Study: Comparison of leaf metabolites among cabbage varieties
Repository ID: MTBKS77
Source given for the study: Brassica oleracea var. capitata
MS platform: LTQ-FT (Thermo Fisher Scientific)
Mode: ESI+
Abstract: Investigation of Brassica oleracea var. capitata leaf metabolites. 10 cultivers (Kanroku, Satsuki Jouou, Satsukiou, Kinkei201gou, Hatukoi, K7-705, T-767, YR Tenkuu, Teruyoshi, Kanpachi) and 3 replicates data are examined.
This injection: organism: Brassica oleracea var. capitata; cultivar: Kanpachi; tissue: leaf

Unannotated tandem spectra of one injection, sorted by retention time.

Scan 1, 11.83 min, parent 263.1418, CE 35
MZ | intensity
---: | ---:
132.136 | 100

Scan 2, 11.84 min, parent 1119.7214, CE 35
MZ | intensity
---: | ---:
1008.331 | 100

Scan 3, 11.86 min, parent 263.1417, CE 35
MZ | intensity
---: | ---:
86.145 | 8
132.134 | 100

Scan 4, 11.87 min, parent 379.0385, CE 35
MZ | intensity
---: | ---:
309.968 | 34
311.009 | 100

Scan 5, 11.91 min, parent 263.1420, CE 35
MZ | intensity
---: | ---:
86.220 | 9
132.168 | 100

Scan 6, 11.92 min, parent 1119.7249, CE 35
MZ | intensity
---: | ---:
971.166 | 68
987.904 | 100
1091.523 | 96
1092.631 | 62

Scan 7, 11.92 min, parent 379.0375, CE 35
MZ | intensity
---: | ---:
310.047 | 38
310.961 | 100

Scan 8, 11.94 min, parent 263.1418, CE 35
MZ | intensity
---: | ---:
86.249 | 9
132.138 | 100

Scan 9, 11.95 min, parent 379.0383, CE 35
MZ | intensity
---: | ---:
309.915 | 31
310.944 | 100

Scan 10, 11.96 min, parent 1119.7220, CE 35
MZ | intensity
---: | ---:
910.057 | 100
1031.739 | 59
1075.491 | 80

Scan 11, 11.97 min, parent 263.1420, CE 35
MZ | intensity
---: | ---:
86.165 | 9
132.091 | 100

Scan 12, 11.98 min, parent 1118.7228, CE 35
MZ | intensity
---: | ---:
968.297 | 100

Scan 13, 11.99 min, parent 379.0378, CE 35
MZ | intensity
---: | ---:
310.171 | 44
311.010 | 100

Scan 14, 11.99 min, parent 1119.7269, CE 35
MZ | intensity
---: | ---:
963.708 | 65
1017.409 | 100

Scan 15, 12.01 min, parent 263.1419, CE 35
MZ | intensity
---: | ---:
86.165 | 8
132.089 | 100

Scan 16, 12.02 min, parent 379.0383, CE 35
MZ | intensity
---: | ---:
309.985 | 31
310.976 | 100

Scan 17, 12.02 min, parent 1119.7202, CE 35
MZ | intensity
---: | ---:
796.471 | 100
1007.227 | 26

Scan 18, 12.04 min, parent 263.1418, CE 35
MZ | intensity
---: | ---:
86.131 | 7
132.146 | 100

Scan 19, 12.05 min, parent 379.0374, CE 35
MZ | intensity
---: | ---:
309.981 | 30
310.973 | 100

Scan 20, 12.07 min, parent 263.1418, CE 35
MZ | intensity
---: | ---:
86.151 | 8
132.119 | 100

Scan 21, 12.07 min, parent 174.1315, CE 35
MZ | intensity
---: | ---:
90.065 | 4
91.051 | 2
100.111 | 4
114.148 | 36
130.006 | 19
132.106 | 22
133.028 | 14
137.019 | 3
142.024 | 12
145.042 | 3
146.097 | 15
156.154 | 100
157.163 | 71

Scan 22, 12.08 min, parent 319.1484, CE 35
MZ | intensity
---: | ---:
109.126 | 3
148.063 | 3
157.151 | 4
170.150 | 12
172.175 | 12
177.806 | 8
184.140 | 4
185.108 | 4
188.040 | 100
204.095 | 7
205.088 | 8
210.153 | 4
213.092 | 6
215.122 | 7
215.930 | 3
217.988 | 6
219.133 | 22
220.987 | 2
230.212 | 3
231.140 | 3
232.223 | 3
256.860 | 10
259.201 | 13
263.060 | 11
270.273 | 3
271.066 | 9
273.103 | 36
275.153 | 10
291.225 | 16
300.357 | 18
301.193 | 32
302.221 | 19
310.256 | 10
310.865 | 13

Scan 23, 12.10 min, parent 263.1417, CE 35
MZ | intensity
---: | ---:
86.163 | 8
132.149 | 100

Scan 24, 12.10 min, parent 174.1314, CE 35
MZ | intensity
---: | ---:
86.105 | 3
100.105 | 7
108.908 | 4
110.113 | 15
114.086 | 39
116.128 | 2
128.079 | 33
130.091 | 25
131.076 | 3
132.139 | 34
132.984 | 15
143.167 | 6
146.160 | 28
156.091 | 92
157.130 | 100
158.168 | 3
159.123 | 4

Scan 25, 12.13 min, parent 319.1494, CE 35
MZ | intensity
---: | ---:
158.125 | 7
170.125 | 5
175.130 | 7
185.036 | 3
188.095 | 44
189.033 | 5
198.178 | 11
203.187 | 20
205.003 | 15
215.195 | 6
219.097 | 8
221.028 | 10
225.047 | 6
231.978 | 7
233.144 | 8
241.149 | 4
243.925 | 2
249.190 | 2
254.780 | 3
256.060 | 12
262.826 | 5
265.016 | 6
273.125 | 37
275.086 | 26
276.991 | 6
278.043 | 2
282.833 | 5
290.144 | 3
291.115 | 5
297.335 | 4
301.165 | 100
302.032 | 12
309.811 | 6

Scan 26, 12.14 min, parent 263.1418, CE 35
MZ | intensity
---: | ---:
86.164 | 8
132.131 | 100

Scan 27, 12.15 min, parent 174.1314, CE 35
MZ | intensity
---: | ---:
68.068 | 2
108.953 | 3
111.995 | 3
128.108 | 17
130.165 | 20
132.125 | 29
133.138 | 8
139.131 | 2
144.141 | 5
146.086 | 16
150.829 | 6
153.170 | 7
156.126 | 100
157.203 | 79
159.151 | 4

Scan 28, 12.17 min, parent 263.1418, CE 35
MZ | intensity
---: | ---:
86.178 | 7
132.137 | 100

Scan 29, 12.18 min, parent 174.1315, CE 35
MZ | intensity
---: | ---:
60.058 | 2
114.088 | 33
130.172 | 32
132.172 | 31
133.101 | 3
142.019 | 22
143.959 | 4
146.106 | 14
147.130 | 3
154.054 | 3
156.081 | 100
157.153 | 81
165.190 | 10

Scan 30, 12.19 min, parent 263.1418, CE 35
MZ | intensity
---: | ---:
86.249 | 8
132.115 | 100

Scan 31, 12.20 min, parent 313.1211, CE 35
MZ | intensity
---: | ---:
165.177 | 2
182.115 | 100

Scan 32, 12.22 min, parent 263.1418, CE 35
MZ | intensity
---: | ---:
86.270 | 8
132.136 | 100

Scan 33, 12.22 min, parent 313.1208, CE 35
MZ | intensity
---: | ---:
165.048 | 2
182.087 | 100

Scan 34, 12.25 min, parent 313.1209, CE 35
MZ | intensity
---: | ---:
165.082 | 3
182.107 | 100

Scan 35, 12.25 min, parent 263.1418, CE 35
MZ | intensity
---: | ---:
86.219 | 7
132.114 | 100

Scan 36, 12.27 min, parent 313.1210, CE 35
MZ | intensity
---: | ---:
165.168 | 3
182.070 | 100

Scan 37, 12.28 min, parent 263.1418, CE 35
MZ | intensity
---: | ---:
86.215 | 7
132.139 | 100

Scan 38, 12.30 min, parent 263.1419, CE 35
MZ | intensity
---: | ---:
86.220 | 7
132.096 | 100

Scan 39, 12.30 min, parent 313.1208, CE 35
MZ | intensity
---: | ---:
165.068 | 3
182.090 | 100
285.047 | 3

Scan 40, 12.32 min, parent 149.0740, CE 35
MZ | intensity
---: | ---:
98.947 | 3
107.074 | 8
121.112 | 15
132.128 | 39
133.075 | 100
